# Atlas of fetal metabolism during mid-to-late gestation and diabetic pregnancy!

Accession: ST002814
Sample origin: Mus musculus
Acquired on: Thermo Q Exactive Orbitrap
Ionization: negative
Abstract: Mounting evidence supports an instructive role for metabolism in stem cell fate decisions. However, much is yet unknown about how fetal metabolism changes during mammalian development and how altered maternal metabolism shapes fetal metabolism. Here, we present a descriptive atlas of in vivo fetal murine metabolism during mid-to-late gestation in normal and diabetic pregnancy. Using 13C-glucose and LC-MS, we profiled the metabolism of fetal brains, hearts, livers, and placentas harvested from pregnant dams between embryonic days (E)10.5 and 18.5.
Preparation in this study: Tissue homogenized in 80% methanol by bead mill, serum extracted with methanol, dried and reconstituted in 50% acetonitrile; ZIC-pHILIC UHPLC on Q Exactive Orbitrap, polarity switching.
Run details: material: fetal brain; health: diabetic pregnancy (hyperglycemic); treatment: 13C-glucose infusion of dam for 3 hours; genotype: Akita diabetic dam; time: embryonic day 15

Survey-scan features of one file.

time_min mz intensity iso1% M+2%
4.95 284.1432 3.3e4 - -
4.95 134.0264 3.1e4 - -
4.95 216.0976 3.0e4 - -
4.95 176.0006 3.0e4 - -
4.95 337.0864 2.9e4 - -
4.95 147.9941 2.7e4 - -
4.95 418.1812 2.5e4 - -
4.95 209.0399 2.3e4 - -
4.95 70.0283 2.3e4 - -
4.95 145.0601 1.8e4 - -
4.95 281.1332 1.5e4 - -
5.00 203.0658 2.2e5 13 -
5.00 320.1599 1.9e5 17 -
5.00 182.8965 7.7e4 - -
5.00 126.9033 5.7e4 - -
5.00 209.0225 4.1e4 - -
5.00 146.0925 3.4e4 - -
5.00 233.0766 2.8e4 - -
5.00 219.0970 2.3e4 - -
5.00 137.0227 2.0e4 - -
5.05 225.0629 1.9e5 14 -
5.05 414.1684 1.0e5 17 -
5.05 225.0538 8.1e4 - -
5.05 298.9549 4.6e4 - -
5.05 180.0320 3.8e4 - -
5.05 116.0489 3.4e4 - -
5.05 206.0760 2.9e4 - -
5.05 241.0371 2.7e4 - -
5.05 203.0045 2.3e4 - -
5.05 265.0558 2.2e4 - -
5.05 367.1161 2.1e4 - -
5.10 346.0890 1.5e5 - -
5.10 199.1127 1.4e5 - -
5.10 155.0444 1.1e5 - -
5.10 259.1287 9.8e4 - -
5.10 316.1151 6.3e4 - -
5.10 387.1157 6.0e4 - -
5.10 99.0070 5.6e4 - -
5.10 125.0047 4.6e4 - -
5.10 230.1021 4.0e4 - -
5.10 338.0716 3.8e4 - -
5.10 315.0375 3.6e4 - -
5.10 299.0063 3.5e4 - -
5.10 437.1670 3.4e4 - -
5.10 368.0707 2.8e4 - -
5.10 185.0203 2.7e4 - -
5.10 182.9439 2.7e4 - -
5.10 125.9891 2.5e4 - -
5.10 329.0643 2.5e4 - -
5.10 185.0801 2.3e4 - -
5.10 204.0785 2.3e4 - -
5.10 365.1334 1.9e4 - -
5.16 198.9617 1.8e5 - -
5.16 403.1103 1.0e5 - -
5.16 425.1077 1.0e5 - -
5.16 182.9550 9.3e4 - -
5.16 373.0523 8.4e4 - -
5.16 154.0492 8.3e4 - -
5.16 199.0584 7.7e4 - -
5.16 344.0734 6.8e4 - -
5.16 374.0010 4.9e4 - -
5.16 433.1206 4.3e4 - -
5.16 347.0163 3.9e4 - -
5.16 516.1590 3.9e4 - -
5.16 203.1138 3.0e4 - -
5.16 392.0768 2.4e4 - -
5.16 604.2069 1.7e4 - -
5.16 243.1449 1.6e4 - -
5.21 325.0345 2.2e5 - -
5.21 315.0013 1.8e5 10 -
5.21 225.0325 1.3e5 - -
5.21 80.9726 1.2e5 - -
5.21 302.0136 6.6e4 - -
5.21 404.1655 4.9e4 - -
5.21 336.0848 4.0e4 - -
5.21 224.0364 3.3e4 - -
5.21 203.0502 2.7e4 - -
5.21 305.0002 2.4e4 - -
5.21 113.0339 2.4e4 - -
5.21 224.0815 2.3e4 - -
5.21 124.9752 2.3e4 - -
5.21 222.0214 2.2e4 - -
5.21 277.0135 2.1e4 - -
5.21 230.9849 2.1e4 - -
5.21 242.0421 1.9e4 - -
5.21 388.9661 1.7e4 - -
5.26 303.0099 2.6e5 - -
5.26 199.0457 2.4e5 - -
5.26 407.0664 1.8e5 - -
5.26 199.0548 9.7e4 - -
5.26 199.0632 9.0e4 - -
5.26 199.0739 8.7e4 - -
5.26 477.0575 8.5e4 - -
5.26 199.0210 6.1e4 - -
5.26 406.0706 6.1e4 - -
5.26 78.9570 4.5e4 - -
5.26 422.1417 4.1e4 - -
5.26 121.0489 4.1e4 - -
5.26 536.1275 3.9e4 - -
5.26 203.0292 3.9e4 - -
